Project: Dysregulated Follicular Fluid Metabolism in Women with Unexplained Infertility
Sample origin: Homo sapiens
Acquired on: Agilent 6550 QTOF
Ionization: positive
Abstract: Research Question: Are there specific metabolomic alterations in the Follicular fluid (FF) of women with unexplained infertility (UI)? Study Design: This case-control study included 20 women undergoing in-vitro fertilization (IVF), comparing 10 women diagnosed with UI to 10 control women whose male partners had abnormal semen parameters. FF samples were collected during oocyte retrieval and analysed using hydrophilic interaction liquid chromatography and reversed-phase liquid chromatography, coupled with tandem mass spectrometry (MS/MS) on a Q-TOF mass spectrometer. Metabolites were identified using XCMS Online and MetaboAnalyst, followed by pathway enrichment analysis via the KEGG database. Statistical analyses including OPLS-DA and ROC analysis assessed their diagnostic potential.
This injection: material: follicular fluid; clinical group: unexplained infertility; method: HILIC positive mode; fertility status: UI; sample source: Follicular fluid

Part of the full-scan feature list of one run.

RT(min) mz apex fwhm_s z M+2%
4.59 277.1183 2.0e3 80 - -
4.68 241.1460 8.8e3 94 - -
4.68 298.1778 6.2e3 33 - -
4.68 305.1110 5.6e3 25 - -
4.68 438.2728 5.1e3 36 1 -
4.68 454.2740 4.9e3 44 - -
4.68 289.2217 4.7e3 21 - -
4.68 424.2557 4.6e3 25 - -
4.68 440.2511 4.4e3 33 - -
4.68 355.3650 4.3e3 28 - -
4.68 131.1162 4.0e3 74 - -
4.68 211.1523 4.0e3 150 - -
4.68 348.1543 3.9e3 30 - -
4.68 234.0749 3.8e3 39 - -
4.68 441.2845 3.7e3 38 - -
4.68 309.1463 3.5e3 74 - -
4.68 254.1615 3.3e3 99 - -
4.68 253.1068 3.3e3 39 - -
4.68 295.1310 3.2e3 39 - -
4.68 239.1454 3.2e3 21 - -
4.68 279.0653 2.9e3 32 - -
4.68 433.2070 2.8e3 50 - -
4.68 452.2505 2.8e3 48 - -
4.68 376.1483 2.7e3 32 - -
4.68 140.1161 2.7e3 122 - -
4.68 254.1050 2.6e3 32 - -
4.68 464.2501 2.6e3 47 - -
4.68 281.1481 2.5e3 50 - -
4.68 317.1118 2.5e3 72 - -
4.68 115.0863 2.4e3 53 - -
4.68 375.2549 2.4e3 56 - -
4.68 211.1892 2.3e3 45 - -
4.68 132.9854 2.1e3 53 - -
4.74 813.6776 8.1e3 21 1 -
4.74 462.2327 6.9e3 27 - -
4.74 184.1212 6.3e3 125 2 -
4.74 143.1159 6.1e3 61 - -
4.74 194.1154 5.8e3 41 - -
4.74 495.2920 5.4e3 30 - -
4.74 365.2167 5.0e3 30 - -
